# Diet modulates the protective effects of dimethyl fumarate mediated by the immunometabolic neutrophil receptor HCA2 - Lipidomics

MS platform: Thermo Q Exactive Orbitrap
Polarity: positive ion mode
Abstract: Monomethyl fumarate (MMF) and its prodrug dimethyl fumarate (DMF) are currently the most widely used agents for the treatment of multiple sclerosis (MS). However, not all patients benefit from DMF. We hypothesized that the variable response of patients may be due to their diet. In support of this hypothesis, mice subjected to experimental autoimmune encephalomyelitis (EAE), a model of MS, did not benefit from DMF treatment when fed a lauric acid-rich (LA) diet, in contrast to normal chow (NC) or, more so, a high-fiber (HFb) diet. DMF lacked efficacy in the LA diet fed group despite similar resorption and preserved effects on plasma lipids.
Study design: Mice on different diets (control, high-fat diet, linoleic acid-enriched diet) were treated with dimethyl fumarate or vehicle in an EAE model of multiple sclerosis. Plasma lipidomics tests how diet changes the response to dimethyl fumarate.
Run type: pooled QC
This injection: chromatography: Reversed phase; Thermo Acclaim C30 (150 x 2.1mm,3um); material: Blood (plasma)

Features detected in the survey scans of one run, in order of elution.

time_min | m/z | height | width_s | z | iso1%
14.84 | 1716.3282 | 3.7e6 | 11 | 1 | 128
14.84 | 836.1649 | 2.6e6 | 17 | - | -
14.84 | 1593.2643 | 2.4e6 | 11 | 1 | 113
14.84 | 1310.4929 | 2.4e6 | 11 | - | -
14.84 | 1683.3383 | 1.9e6 | 11 | 2 | 125
14.84 | 1637.3309 | 1.9e6 | 11 | 1 | 109
14.84 | 776.5909 | 1.8e6 | 17 | 1 | 63
14.84 | 1660.3135 | 1.7e6 | 11 | 1 | 88
14.84 | 795.6741 | 1.6e6 | 14 | 1 | 62
14.84 | 1637.8507 | 1.5e6 | 9 | 2 | 138
14.84 | 1231.5162 | 1.5e6 | 11 | 2 | 96
14.84 | 1344.4863 | 1.1e6 | 14 | - | -
14.84 | 1284.4950 | 1.0e6 | 11 | 2 | 117
14.84 | 935.5882 | 1.0e6 | 17 | 1 | 46
14.84 | 1664.3382 | 9.1e5 | 9 | - | -
14.84 | 1271.4887 | 8.3e5 | 14 | - | -
14.84 | 893.6227 | 7.0e5 | 23 | - | -
14.84 | 1637.2270 | 6.5e5 | 11 | - | -
14.84 | 1318.9845 | 6.1e5 | 17 | - | -
14.84 | 1141.9303 | 6.0e5 | 11 | - | -
14.84 | 899.6692 | 5.9e5 | 14 | - | -
14.84 | 898.6658 | 5.3e5 | 26 | - | -
14.84 | 913.6073 | 4.8e5 | 17 | 1 | 71
14.84 | 718.6093 | 4.4e5 | 14 | - | -
14.84 | 897.6357 | 3.9e5 | 20 | - | -
14.90 | 1506.8994 | 1.0e7 | 14 | 1 | 76
14.90 | 876.6822 | 5.9e6 | 20 | 1 | 61
14.90 | 962.7190 | 4.2e6 | 14 | 1 | 61
14.90 | 1682.8340 | 2.0e6 | 11 | 1 | 118
14.90 | 1776.4008 | 2.0e6 | 9 | - | -
14.90 | 1589.1147 | 2.0e6 | 11 | 2 | 100
14.90 | 1577.6199 | 1.5e6 | 12 | 2 | 204
14.90 | 467.4085 | 1.3e6 | 12 | - | -
14.90 | 835.5988 | 1.3e6 | 14 | - | -
14.90 | 2297.5915 | 1.0e6 | 11 | - | -
14.90 | 1545.2657 | 9.2e5 | 12 | 1 | 92
14.90 | 872.7309 | 8.8e5 | 14 | - | -
14.90 | 1691.3335 | 8.7e5 | 11 | 2 | 104
14.90 | 869.6577 | 6.7e5 | 11 | - | -
14.90 | 813.5379 | 6.3e5 | 11 | - | -
